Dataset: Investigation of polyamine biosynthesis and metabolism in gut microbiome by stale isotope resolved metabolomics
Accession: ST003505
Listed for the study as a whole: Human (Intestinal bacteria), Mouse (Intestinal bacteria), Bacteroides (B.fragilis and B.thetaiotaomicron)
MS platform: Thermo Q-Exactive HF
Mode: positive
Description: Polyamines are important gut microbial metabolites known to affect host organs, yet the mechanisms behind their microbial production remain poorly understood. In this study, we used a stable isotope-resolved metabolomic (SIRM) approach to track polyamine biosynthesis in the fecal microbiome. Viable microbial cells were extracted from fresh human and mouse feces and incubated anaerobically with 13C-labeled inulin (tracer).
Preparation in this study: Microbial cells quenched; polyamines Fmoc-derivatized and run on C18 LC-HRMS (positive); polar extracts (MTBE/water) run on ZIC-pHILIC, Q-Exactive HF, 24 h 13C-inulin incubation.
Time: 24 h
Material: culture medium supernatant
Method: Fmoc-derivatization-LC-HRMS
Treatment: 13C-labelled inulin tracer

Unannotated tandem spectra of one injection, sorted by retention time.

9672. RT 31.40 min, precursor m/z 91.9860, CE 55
{51.2353, 680}
{51.8059, 680}
{60.8095, 899}
{76.7262, 999}
{80.7741, 878}

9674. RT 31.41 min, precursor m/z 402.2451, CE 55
{60.8870, 702}
{99.9541, 859}
{242.9723, 923}
{257.8862, 940}
{347.8642, 999}

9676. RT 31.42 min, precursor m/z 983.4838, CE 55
{139.1164, 884}
{465.8038, 880}
{738.7286, 999}
{844.4723, 989}

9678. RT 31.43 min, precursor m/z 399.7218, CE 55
{52.3496, 588}
{53.2325, 735}
{65.4744, 793}
{65.6970, 770}
{138.7747, 715}
{147.3921, 903}
{161.3006, 744}
{165.5322, 795}
{167.4543, 787}
{171.5461, 907}
{294.6219, 999}
{315.1355, 886}

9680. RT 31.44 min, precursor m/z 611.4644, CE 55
{70.2120, 781}
{70.3192, 748}
{71.1456, 832}
{437.4969, 999}
{459.7693, 967}

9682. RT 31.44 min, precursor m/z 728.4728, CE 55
{55.6205, 645}
{57.3541, 675}
{59.4757, 639}
{64.0936, 693}
{70.2503, 659}
{78.6923, 755}
{78.8209, 730}
{81.3359, 999}
{81.6991, 702}
{96.2528, 801}
{102.3410, 814}

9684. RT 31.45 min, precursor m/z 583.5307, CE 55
{55.1170, 696}
{72.6814, 767}
{74.4193, 793}
{77.8160, 819}
{91.3761, 883}
{229.5785, 999}
{243.5794, 890}

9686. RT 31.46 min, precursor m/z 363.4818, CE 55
{97.0302, 886}
{165.8844, 801}
{245.8631, 944}
{285.1312, 999}

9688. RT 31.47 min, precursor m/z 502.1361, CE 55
{81.0088, 839}
{146.8585, 999}
{149.0627, 894}
{378.6767, 876}

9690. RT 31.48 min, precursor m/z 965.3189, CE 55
{82.9625, 713}
{186.0832, 902}
{509.8076, 999}
{753.2106, 947}
{849.9000, 841}

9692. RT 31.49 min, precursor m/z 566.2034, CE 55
{84.0561, 735}
{250.1127, 812}
{252.7528, 885}
{344.9632, 999}

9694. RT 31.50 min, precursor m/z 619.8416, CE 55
{54.2894, 647}
{65.4810, 725}
{96.8268, 732}
{102.6847, 752}
{117.7480, 853}
{217.6709, 999}
{302.3515, 835}
{320.7105, 816}
{336.5554, 717}
{393.8467, 797}
